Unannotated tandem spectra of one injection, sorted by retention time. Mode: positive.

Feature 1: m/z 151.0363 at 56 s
[66.0178,3250], [67.9344,1698], [68.9328,1343], [68.9812,10000]

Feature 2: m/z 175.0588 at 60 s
[43.0541,1793], [70.0648,10000]

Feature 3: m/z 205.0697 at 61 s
[44.0487,2756], [84.0804,959], [205.0690,10000]

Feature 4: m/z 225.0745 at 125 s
[70.0650,540], [83.0203,447], [136.0728,760], [164.9853,311], [189.0143,1370], [197.1312,1107], [220.0996,283], [225.0747,10000]

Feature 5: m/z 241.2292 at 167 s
[72.0433,423], [83.0848,398], [100.1125,188], [142.1225,3101], [171.1506,166], [199.2158,1394], [209.1639,180], [223.1203,463], [224.1988,903], [225.0498,126], [241.2276,10000]

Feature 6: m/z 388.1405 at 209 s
[80.0458,431], [129.0684,1769], [145.0296,407], [155.0887,578], [156.0928,472], [157.0650,3496], [159.0777,434], [161.0944,1399], [168.0583,475], [174.0672,1976], [185.0596,10000], [186.0673,1478], [189.0909,2593], [199.0739,903], [202.0610,1073], [203.0624,584], [217.0860,8052], [235.0947,2145]

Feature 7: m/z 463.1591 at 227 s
[271.2613,533], [374.1228,598], [401.1563,10000], [402.1584,554], [419.1681,1266], [463.1579,8779]

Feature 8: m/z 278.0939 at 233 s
[77.0387,912], [93.0318,540], [105.0326,1647], [147.0522,424], [192.0204,456], [221.0700,598], [233.0689,1150], [234.0770,510], [249.0649,10000], [250.0969,1499], [278.0930,8545]

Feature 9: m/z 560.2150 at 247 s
[218.0894,173], [251.0958,130], [283.1245,240], [311.1055,299], [340.1295,2078], [373.1554,555], [397.1488,758], [401.1472,2957], [461.1173,457], [500.1090,540], [532.2180,1154], [542.1996,233], [542.2881,450], [560.2139,10000]

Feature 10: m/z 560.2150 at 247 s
[86.0956,911], [120.0433,10000], [136.0748,3750], [146.0223,950], [238.0865,2332], [255.1150,1102], [283.0966,847], [306.0558,701], [326.9842,740], [472.2044,830]

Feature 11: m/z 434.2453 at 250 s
[86.0956,306], [179.1547,384], [186.2224,2065], [389.2208,1500], [406.2496,6182], [407.2538,313], [434.2439,10000]

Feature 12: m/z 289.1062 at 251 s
[40.9687,9575], [67.0157,7837], [116.0621,1230], [131.0336,2305], [132.0445,2365], [157.0092,1486], [159.0790,4285], [160.0383,10000], [227.0606,433]

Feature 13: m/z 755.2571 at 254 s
[120.0434,1337], [136.0378,870], [136.0750,10000], [160.0385,760], [240.0646,1187], [242.0775,413], [254.1048,677], [256.0859,451], [258.0761,1003], [276.0865,4094], [299.0992,459], [317.1089,461]

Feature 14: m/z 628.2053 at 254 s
[91.0525,450], [119.0484,467], [120.0433,10000], [136.0381,7891], [136.0746,5068], [149.0701,640], [162.0169,1520], [162.0539,662], [254.0787,418], [255.0767,1187], [282.0753,9971], [283.0778,698]

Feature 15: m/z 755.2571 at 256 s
[136.0759,3542], [232.0568,490], [276.0876,568], [299.1001,638], [317.1111,531], [411.1555,2185], [412.1607,804], [439.1517,10000], [463.2282,743], [486.2397,466], [587.1815,463], [646.1448,454], [755.2630,820]

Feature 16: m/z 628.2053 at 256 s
[136.0383,1210], [136.0750,1306], [154.0739,518], [177.0649,1306], [193.0953,671], [255.0771,1421], [267.1107,611], [282.0757,1718], [289.0836,2080], [289.1170,470], [299.1029,10000], [429.1194,419], [475.1612,4404], [476.1635,550]

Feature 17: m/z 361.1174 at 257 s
[61.0296,1294], [73.0264,1998], [85.0286,3171], [108.0434,7827], [121.0632,3250], [136.0386,10000], [146.0231,3381], [150.0522,3284], [162.0181,7568], [163.0204,1558], [178.0462,1260], [182.0742,1324], [189.0343,1560], [202.0624,1827]

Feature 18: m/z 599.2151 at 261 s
[120.0433,6294], [136.0384,5854], [136.0748,4578], [255.1115,7568], [283.1078,3279], [317.1136,10000], [418.1393,845]

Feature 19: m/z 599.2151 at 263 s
[136.0383,644], [255.1110,1437], [283.1079,2756], [317.1135,10000], [418.1392,873]

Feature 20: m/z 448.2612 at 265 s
[134.0938,299], [162.1264,309], [186.2222,303], [191.0310,479], [209.0796,268], [277.0697,324], [389.2192,471], [403.2391,671], [420.2629,2201], [421.2656,204], [431.1216,146], [445.8970,104], [446.1671,136], [448.2597,10000]

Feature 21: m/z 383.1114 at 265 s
[136.0380,255], [156.0755,236], [175.0376,1061], [231.0624,2905], [253.0876,168], [299.0868,173], [325.0682,847], [338.0731,270], [347.1378,211], [383.1107,10000]

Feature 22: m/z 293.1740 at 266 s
[88.9797,1594], [95.0829,740], [128.0398,588], [293.1732,10000]

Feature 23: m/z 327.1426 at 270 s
[133.0987,916], [185.0213,2637], [185.0402,3005], [185.9157,1664], [201.9839,1387], [209.0086,8779], [209.0288,1152], [294.9934,1282], [327.1465,10000]

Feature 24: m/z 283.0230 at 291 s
[142.1227,547], [159.9153,401], [199.2180,605], [223.2174,776], [241.2274,4814], [283.0207,10000]

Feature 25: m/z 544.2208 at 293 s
[120.0430,7241], [120.0803,7314], [121.0473,1306], [136.0744,10000], [177.0650,3423], [193.0965,3372], [224.1071,1702], [234.0876,1040], [235.0867,2642], [239.1183,8647], [250.1167,2421], [267.1118,4790], [283.1080,1406], [292.0779,1765], [295.1028,1587], [339.0849,1142], [340.1282,4673], [357.1245,1142], [357.1587,6450], [358.1585,1135], [381.1538,1444], [385.1553,5571]

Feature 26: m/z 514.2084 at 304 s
[120.0791,881], [175.1086,859], [209.0120,548], [211.0825,855], [227.0436,1772], [270.0878,495], [270.1159,1698], [280.1035,854], [295.0825,2152], [295.1134,701], [298.1189,571], [326.1323,488], [339.1425,1775], [366.1560,1389], [389.1511,590], [395.1542,479], [417.1536,605], [468.2023,2563], [470.2191,471], [471.1621,549], [486.2114,1882], [514.2065,10000]

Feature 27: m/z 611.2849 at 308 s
[257.0784,9414], [317.1357,10000], [611.2809,1367]

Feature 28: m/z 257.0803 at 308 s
[43.0168,3616], [57.0678,3240], [91.0524,10000], [91.0648,1906], [91.0807,490], [160.1256,688], [161.0188,6128], [197.0666,5591]

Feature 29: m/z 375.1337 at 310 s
[95.0122,317], [147.0638,234], [222.7585,369], [223.0372,183], [233.0800,3157], [256.1816,1141], [290.1399,177], [311.1298,145], [357.0604,406], [373.2934,135], [373.3201,136], [375.1318,10000]

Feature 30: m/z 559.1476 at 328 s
[57.0315,1876], [136.0380,2522], [269.7343,322], [269.8223,657], [271.0706,1558], [272.0809,771], [388.0940,249], [406.1027,4463], [407.1065,880], [530.1229,345], [539.0649,304], [541.1332,1724], [557.0037,184], [559.1474,10000]

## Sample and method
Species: Aspergillus parvulus
Instrument: 6545 Q-TOF LC/MS
Study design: Screening of filamentous fungi for production of quinones (toluquinone, terreic acid, anthraquinones) on several agar and liquid media. Extracts of colonies, agar or supernatant were analysed by UHPLC-DAD-QTOF MS to see which strains and media yield the quinones.
Strain: IBT 22039
Setting: agar plate screening
Medium: potato dextrose agar
Data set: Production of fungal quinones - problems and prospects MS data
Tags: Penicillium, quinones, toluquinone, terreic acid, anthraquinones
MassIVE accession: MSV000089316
